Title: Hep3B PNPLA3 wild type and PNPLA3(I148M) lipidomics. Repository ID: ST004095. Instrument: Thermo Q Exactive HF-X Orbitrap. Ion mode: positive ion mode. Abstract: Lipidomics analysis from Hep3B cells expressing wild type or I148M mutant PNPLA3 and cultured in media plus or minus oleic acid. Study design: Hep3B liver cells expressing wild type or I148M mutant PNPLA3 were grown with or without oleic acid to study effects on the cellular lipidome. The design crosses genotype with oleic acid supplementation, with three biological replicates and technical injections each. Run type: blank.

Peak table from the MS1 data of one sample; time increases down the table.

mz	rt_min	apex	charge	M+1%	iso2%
637.6235	21.27	6.1e5	-	-	-
213.1961	21.27	5.0e5	-	-	-
276.1187	21.27	4.7e5	-	-	-
400.3206	21.27	4.5e5	-	-	-
213.4523	21.27	3.2e5	-	-	-
302.7933	21.27	3.0e5	-	-	-
420.3467	21.27	3.0e5	-	-	-
213.4473	21.27	2.8e5	-	-	-
308.2791	21.27	2.6e5	-	-	-
314.1464	21.27	2.5e5	-	-	-
773.6881	21.27	1.9e5	-	-	-
748.6687	21.27	1.8e5	-	-	-
341.2671	21.27	1.8e5	-	-	-
216.1593	21.27	1.6e5	-	-	-
845.5654	21.28	7.7e5	-	-	-
965.9193	21.28	6.5e5	-	-	-
846.5548	21.28	5.9e5	-	-	-
861.1445	21.28	5.2e5	-	-	-
214.2128	21.28	4.9e5	-	-	-
954.8672	21.28	4.4e5	-	-	-
893.8297	21.28	3.9e5	-	-	-
1283.1558	21.28	3.2e5	-	-	-
701.7264	21.28	3.1e5	-	-	-
513.3039	21.28	2.7e5	-	-	-
241.2159	21.28	2.4e5	-	-	-
212.1432	21.28	2.3e5	-	-	-
729.7573	21.28	2.3e5	-	-	-
421.2007	21.28	1.7e5	-	-	-
407.4245	21.28	1.6e5	-	-	-
510.4772	21.28	1.5e5	-	-	-
330.2636	21.29	4.5e5	-	-	-
760.6707	21.29	4.0e5	-	-	-
328.2844	21.29	3.2e5	-	-	-
295.2264	21.29	3.0e5	-	-	-
549.4815	21.29	2.9e5	-	-	-
500.3787	21.29	2.5e5	-	-	-
981.8583	21.29	2.4e5	-	-	-
667.6610	21.31	4.3e5	-	-	-
506.0376	21.31	3.3e5	-	-	-
226.1799	21.31	3.1e5	-	-	-
728.6732	21.31	3.1e5	-	-	-
731.7207	21.31	2.0e5	-	-	-
230.1750	21.31	1.6e5	-	-	-
1267.1363	21.32	3.1e5	-	-	-
689.5238	21.32	2.6e5	-	-	-
931.8468	21.32	2.1e5	-	-	-
804.6040	21.32	1.9e5	-	-	-
272.2583	21.32	1.5e5	-	-	-
681.6854	21.32	1.4e5	-	-	-
814.7737	21.34	2.2e5	-	-	-
824.7693	21.34	2.0e5	-	-	-
800.7229	21.34	2.0e5	-	-	-
244.1906	21.35	3.1e5	-	-	-
280.2634	21.38	1.5e5	-	-	-
801.8152	21.38	1.4e5	-	-	-
701.6766	21.40	1.7e5	-	-	-
225.1847	21.40	1.5e5	-	-	-
731.6590	21.41	1.9e5	-	-	-
760.6679	21.43	1.9e5	-	-	-
214.2131	21.44	2.4e5	-	-	-
418.3315	21.44	2.2e5	-	-	-
1268.1435	21.44	2.0e5	-	-	-
893.8334	21.44	1.9e5	-	-	-
897.9396	21.44	1.8e5	-	-	-
202.1437	21.44	1.7e5	-	-	-
740.5763	21.44	1.5e5	-	-	-
309.2269	21.44	1.5e5	-	-	-
649.6304	21.46	1.9e5	-	-	-
567.5730	21.46	1.8e5	-	-	-
651.5723	21.46	1.5e5	-	-	-
272.2583	21.46	1.4e5	-	-	-
759.7524	21.47	2.0e5	-	-	-
677.6627	21.47	1.6e5	-	-	-
733.7246	21.47	1.4e5	-	-	-
302.1962	21.49	1.6e5	-	-	-
1012.0133	21.50	2.1e5	-	-	-
992.9926	21.50	1.6e5	-	-	-
745.7565	21.52	1.6e5	-	-	-
1028.0080	21.52	1.5e5	-	-	-
327.0779	21.53	1.9e5	-	-	-
937.9329	21.53	1.8e5	1	89	-
701.5613	21.53	1.6e5	-	-	-
233.1535	21.53	1.5e5	-	-	-
261.1317	21.53	1.5e5	-	-	-
425.2144	21.55	1.5e5	-	-	-
717.7284	21.56	1.8e5	-	-	-
335.1252	21.56	1.7e5	-	-	-
958.8783	21.56	1.6e5	-	-	-
909.9017	21.56	1.4e5	-	-	-
1040.0446	21.58	1.6e5	-	-	-
1012.9165	21.58	1.5e5	-	-	-
621.5996	21.59	1.8e5	-	-	-
439.2306	21.59	1.7e5	-	-	-
993.0687	21.59	1.6e5	-	-	-
983.9798	21.61	2.0e5	-	-	-
266.1728	21.61	1.5e5	-	-	-
730.6856	21.62	2.0e5	-	-	-
834.6148	21.62	2.0e5	-	-	-
940.8523	21.62	1.7e5	-	-	-
696.2177	21.62	1.6e5	-	-	-
820.5986	21.62	1.6e5	-	-	-
505.5098	21.62	1.5e5	-	-	-
707.0830	21.62	1.4e5	-	-	-
932.8626	21.64	6.5e5	1	68	-
646.6329	21.64	2.1e5	-	-	-
221.1536	21.64	1.6e5	-	-	-
689.6968	21.64	1.5e5	-	-	-
423.4194	21.64	1.4e5	-	-	-
911.8047	21.65	3.3e5	1	61	-
966.0410	21.67	1.8e5	-	-	-
523.4526	21.67	1.8e5	-	-	-
428.3849	21.67	1.6e5	-	-	-
216.1594	21.67	1.6e5	-	-	-
302.7915	21.67	1.6e5	-	-	-
451.4508	21.68	2.5e5	-	-	-
757.7883	21.68	2.4e5	-	-	-
563.5336	21.68	2.3e5	-	-	-
435.4559	21.68	2.3e5	-	-	-
201.1097	21.68	2.0e5	-	-	-
1042.9395	21.68	2.0e5	-	-	-
896.9355	21.68	1.9e5	-	-	-
773.7858	21.68	1.8e5	-	-	-
220.4554	21.68	1.8e5	-	-	-
341.1083	21.68	1.7e5	-	-	-
362.9260	21.68	1.6e5	-	-	-
938.9464	21.68	1.6e5	-	-	-
922.8778	21.70	7.1e5	1	66	-
681.4837	21.70	5.5e5	-	-	-
438.2272	21.70	4.6e5	-	-	-
873.2394	21.70	3.7e5	-	-	-
992.9525	21.70	3.7e5	-	-	-
888.5247	21.70	3.5e5	-	-	-
220.2043	21.70	3.1e5	-	-	-
577.5125	21.70	2.8e5	-	-	-
487.0141	21.70	2.7e5	-	-	-
433.3304	21.70	2.6e5	-	-	-
964.9590	21.70	2.5e5	-	-	-
402.3365	21.70	2.4e5	-	-	-
479.4822	21.70	2.3e5	-	-	-
463.4871	21.70	2.2e5	-	-	-
241.1795	21.70	2.1e5	-	-	-
920.9368	21.70	2.0e5	-	-	-
979.0153	21.70	1.9e5	-	-	-
305.2683	21.70	1.8e5	-	-	-
895.8483	21.70	1.8e5	-	-	-
952.9994	21.70	1.8e5	-	-	-
287.0805	21.70	1.7e5	-	-	-
415.1267	21.70	1.6e5	-	-	-
248.1240	21.70	1.5e5	-	-	-
214.2159	21.71	5.9e5	-	-	-
947.9114	21.71	3.5e5	-	-	-
927.9187	21.71	2.9e5	-	-	-
286.2374	21.71	2.5e5	-	-	-
591.5646	21.71	2.3e5	-	-	-
247.0924	21.71	2.2e5	-	-	-
721.5847	21.71	2.1e5	-	-	-
341.3158	21.71	2.1e5	-	-	-
281.2474	21.71	1.9e5	-	-	-
921.8653	21.71	1.9e5	-	-	-
957.9578	21.71	1.7e5	-	-	-
255.2315	21.71	1.6e5	-	-	-
777.5758	21.71	1.5e5	-	-	-
665.4604	21.73	3.0e5	-	-	-
740.5756	21.73	2.1e5	-	-	-
211.1691	21.73	1.6e5	-	-	-
249.1544	21.73	1.5e5	-	-	-
607.3911	21.73	1.5e5	-	-	-
420.3184	21.74	5.4e5	-	-	-
476.3056	21.74	1.6e5	-	-	-
682.4859	21.74	1.6e5	-	-	-
372.3210	21.76	1.7e5	-	-	-
209.0807	21.76	1.5e5	-	-	-
234.2061	21.76	1.4e5	-	-	-
449.4348	21.76	1.4e5	-	-	-
892.9046	21.77	1.9e5	-	-	-
745.7579	21.77	1.6e5	-	-	-
716.6636	21.77	1.4e5	-	-	-
594.6007	21.79	2.0e5	-	-	-
701.5469	21.80	2.7e5	-	-	-
696.2186	21.80	1.9e5	-	-	-
707.0819	21.80	1.7e5	-	-	-
261.1315	21.80	1.6e5	-	-	-
277.2160	21.80	1.5e5	-	-	-
577.5719	21.82	1.5e5	-	-	-
824.7689	21.82	1.4e5	-	-	-
352.2455	21.83	6.2e5	-	-	-
214.2121	21.83	2.0e5	-	-	-
966.9768	21.83	1.7e5	-	-	-
335.2202	21.83	1.5e5	-	-	-
971.9475	21.83	1.4e5	-	-	-
1040.0437	21.85	2.4e5	-	-	-
775.7101	21.85	2.2e5	-	-	-
209.1535	21.85	1.6e5	-	-	-
701.7141	21.85	1.5e5	-	-	-
983.9756	21.86	2.3e5	-	-	-
705.6923	21.86	1.6e5	-	-	-
981.0310	21.86	1.5e5	-	-	-
538.5099	21.86	1.5e5	-	-	-
929.9252	21.86	1.5e5	-	-	-
237.1845	21.86	1.4e5	-	-	-
651.5717	21.86	1.4e5	-	-	-
1068.0751	21.88	1.7e5	-	-	-
740.7034	21.88	1.6e5	-	-	-
894.8463	21.89	5.8e5	1	66	-
950.9844	21.89	2.2e5	-	-	-
920.8629	21.89	1.9e5	-	-	-
901.8933	21.89	1.6e5	-	-	-
469.3925	21.89	1.6e5	-	-	-
717.7295	21.89	1.4e5	-	-	-
500.1674	21.91	1.6e5	-	-	-
269.0743	21.91	1.5e5	-	-	-
271.2265	21.91	1.4e5	-	-	-
956.9543	21.92	1.8e5	-	-	-
331.2090	21.94	1.7e5	-	-	-
316.2844	21.94	1.7e5	-	-	-
287.1465	21.94	1.6e5	-	-	-
463.4873	21.94	1.4e5	-	-	-
670.6311	21.95	2.9e5	-	-	-
679.5738	21.95	1.5e5	-	-	-
225.1849	21.95	1.4e5	-	-	-
371.3154	21.97	3.8e5	-	-	-
338.2665	21.97	2.4e5	-	-	-
940.8516	21.97	1.6e5	-	-	-
1012.9171	21.98	1.9e5	-	-	-
894.9210	22.00	1.5e5	-	-	-
921.9382	22.00	1.4e5	-	-	-
385.3293	22.01	3.0e5	-	-	-
1833.4944	22.01	2.5e5	2	177	-
505.5094	22.01	1.9e5	-	-	-
581.5322	22.01	1.7e5	-	-	-
400.2539	22.01	1.6e5	-	-	-
221.1535	22.01	1.5e5	-	-	-
647.6450	22.03	1.9e5	-	-	-
967.9803	22.03	1.7e5	-	-	-
732.6610	22.03	1.6e5	-	-	-
651.5715	22.03	1.5e5	-	-	-
804.6037	22.03	1.5e5	-	-	-
960.8934	22.04	2.8e5	-	-	-
965.9637	22.04	1.6e5	-	-	-
239.1275	22.04	1.5e5	-	-	-
352.3207	22.04	1.5e5	-	-	-
319.2842	22.04	1.5e5	-	-	-
1870.5028	22.06	6.6e5	-	-	-
1871.0048	22.06	5.5e5	1	97	-
1872.5044	22.06	5.0e5	-	-	-
664.6428	22.06	3.7e5	-	-	-
322.2949	22.06	2.4e5	-	-	-
303.1800	22.06	2.4e5	-	-	-
979.0169	22.06	1.9e5	-	-	-
1021.0980	22.06	1.8e5	-	-	-
745.6962	22.06	1.7e5	-	-	-
202.1437	22.06	1.6e5	-	-	-
280.2634	22.06	1.5e5	-	-	-
934.8769	22.07	6.0e5	-	-	-
621.5994	22.07	2.2e5	-	-	-
283.2262	22.07	1.9e5	-	-	-
708.4939	22.07	1.8e5	-	-	-
748.6680	22.07	1.7e5	-	-	-
439.2305	22.07	1.5e5	-	-	-
760.6718	22.09	4.0e5	-	-	-
386.3415	22.09	3.4e5	-	-	-
930.7962	22.09	3.2e5	-	-	-
955.9511	22.09	3.2e5	-	-	-
938.0085	22.09	2.4e5	-	-	-
948.9169	22.09	2.1e5	-	-	-
279.2317	22.09	2.1e5	-	-	-
740.5764	22.09	1.9e5	-	-	-
409.3710	22.09	1.8e5	-	-	-
707.0820	22.09	1.6e5	-	-	-
950.9046	22.09	1.5e5	-	-	-
243.2066	22.09	1.5e5	-	-	-
1907.0133	22.10	4.7e5	2	120	-
214.2130	22.10	3.0e5	-	-	-
232.1542	22.10	2.5e5	-	-	-
993.0686	22.10	2.1e5	-	-	-
1268.1403	22.10	1.9e5	-	-	-
374.3016	22.10	1.8e5	-	-	-
281.2474	22.10	1.7e5	-	-	-
791.5917	22.10	1.7e5	-	-	-
774.6708	22.10	1.6e5	1	66	-
481.4434	22.12	3.6e5	-	-	-
1012.0132	22.12	2.3e5	1	82	-
407.4245	22.12	1.9e5	-	-	-
961.8945	22.12	1.7e5	-	-	-
745.7594	22.12	1.5e5	-	-	-
976.9993	22.13	2.2e5	-	-	-
995.0098	22.13	1.7e5	1	60	-
605.6038	22.13	1.7e5	-	-	-
1945.0231	22.15	7.1e5	1	115	-
1945.5235	22.15	6.7e5	2	123	-
1947.5235	22.15	4.5e5	-	-	-
1943.5212	22.15	2.4e5	2	165	-
705.6935	22.15	1.5e5	-	-	-
566.5433	22.15	1.5e5	-	-	-
298.2739	22.16	2.5e5	-	-	-
651.5719	22.16	2.4e5	-	-	-
392.2874	22.16	2.3e5	-	-	-
956.9544	22.16	2.1e5	1	82	-
206.1022	22.16	1.6e5	-	-	-
965.8621	22.16	1.6e5	-	-	-
1981.5331	22.19	5.1e5	2	120	-
937.0056	22.19	3.5e5	-	-	-
241.2160	22.19	1.9e5	-	-	-
922.8779	22.21	2.8e5	-	-	-
478.3162	22.21	2.0e5	-	-	-
897.9393	22.21	1.9e5	-	-	-
966.0401	22.21	1.7e5	-	-	-
257.1360	22.21	1.7e5	-	-	-
619.5949	22.21	1.5e5	-	-	-
469.3930	22.21	1.5e5	-	-	-
372.3209	22.22	1.8e5	-	-	-
857.8723	22.22	1.4e5	-	-	-
948.9020	22.24	2.5e5	1	39	-
421.2006	22.24	1.8e5	-	-	-
331.2091	22.24	1.6e5	-	-	-
731.6882	22.24	1.4e5	-	-	-
925.9712	22.25	1.8e5	-	-	-
993.0681	22.25	1.7e5	-	-	-
251.2005	22.25	1.6e5	-	-	-
1023.0388	22.25	1.6e5	-	-	-
852.9104	22.25	1.6e5	-	-	-
649.6310	22.25	1.5e5	-	-	-
271.2266	22.25	1.5e5	-	-	-
693.6871	22.25	1.5e5	-	-	-
272.2582	22.25	1.4e5	-	-	-
999.9802	22.25	1.4e5	-	-	-
681.6855	22.27	1.5e5	-	-	-
609.5633	22.27	1.4e5	-	-	-
274.1880	22.27	1.4e5	-	-	-
558.4211	22.28	1.9e5	-	-	-
936.9291	22.28	1.4e5	-	-	-
577.5125	22.30	2.3e5	-	-	-
1042.9388	22.30	2.1e5	-	-	-
923.8809	22.30	2.0e5	-	-	-
395.3555	22.30	1.8e5	-	-	-
369.3111	22.30	1.7e5	-	-	-
319.2841	22.30	1.5e5	-	-	-
246.1700	22.30	1.4e5	-	-	-
227.2004	22.31	2.5e5	-	-	-
966.9762	22.31	2.0e5	-	-	-
641.5950	22.31	1.9e5	-	-	-
927.9195	22.33	2.2e5	-	-	-
507.5137	22.33	2.1e5	-	-	-
567.5731	22.33	1.6e5	-	-	-
774.7075	22.34	3.9e5	-	-	-
214.2152	22.34	3.0e5	-	-	-
924.9668	22.34	2.1e5	-	-	-
957.9573	22.34	1.8e5	-	-	-
216.1593	22.34	1.8e5	-	-	-
745.6939	22.34	1.7e5	-	-	-
417.4450	22.34	1.5e5	-	-	-
309.2042	22.34	1.5e5	-	-	-
512.3006	22.36	6.7e5	-	-	-
277.9101	22.36	1.5e5	-	-	-
982.8620	22.39	1.5e5	-	-	-
423.4192	22.40	1.7e5	-	-	-
816.7174	22.40	1.7e5	-	-	-
967.9808	22.42	1.6e5	-	-	-
732.6614	22.42	1.5e5	-	-	-
718.6166	22.43	3.8e5	1	30	-
277.2160	22.43	1.8e5	-	-	-
721.5847	22.43	1.7e5	-	-	-
1021.0234	22.43	1.5e5	-	-	-
682.4864	22.43	1.5e5	-	-	-
231.1590	22.45	2.3e5	-	-	-
284.2946	22.45	1.7e5	-	-	-
913.9343	22.45	1.6e5	-	-	-
316.2844	22.45	1.6e5	-	-	-
681.6852	22.45	1.5e5	-	-	-
988.9261	22.46	1.7e5	-	-	-
941.9666	22.46	1.6e5	-	-	-
696.2188	22.46	1.5e5	-	-	-
565.4625	22.46	1.4e5	-	-	-
663.6393	22.48	7.2e5	-	-	-
271.1691	22.48	1.8e5	-	-	-
223.1692	22.48	1.7e5	-	-	-
709.6121	22.48	1.7e5	-	-	-
1021.0987	22.48	1.6e5	-	-	-
748.6658	22.48	1.6e5	-	-	-
954.0034	22.48	1.5e5	-	-	-
962.9084	22.49	3.2e5	-	-	-
221.1535	22.49	1.8e5	-	-	-
1007.0468	22.49	1.6e5	-	-	-
330.3001	22.49	1.5e5	-	-	-
243.0192	22.49	1.5e5	-	-	-
941.8509	22.51	1.6e5	-	-	-
646.6324	22.51	1.6e5	-	-	-
981.0303	22.51	1.6e5	-	-	-
759.7136	22.51	1.5e5	-	-	-
274.1881	22.51	1.4e5	-	-	-
820.5984	22.52	1.6e5	-	-	-
277.9100	22.52	1.4e5	-	-	-
993.9957	22.54	1.6e5	-	-	-
852.9101	22.54	1.5e5	-	-	-
241.2160	22.55	1.6e5	-	-	-
267.1950	22.55	1.6e5	-	-	-
920.9372	22.55	1.5e5	-	-	-
308.2429	22.55	1.5e5	-	-	-
313.2365	22.55	1.5e5	-	-	-
885.9033	22.56	1.7e5	-	-	-
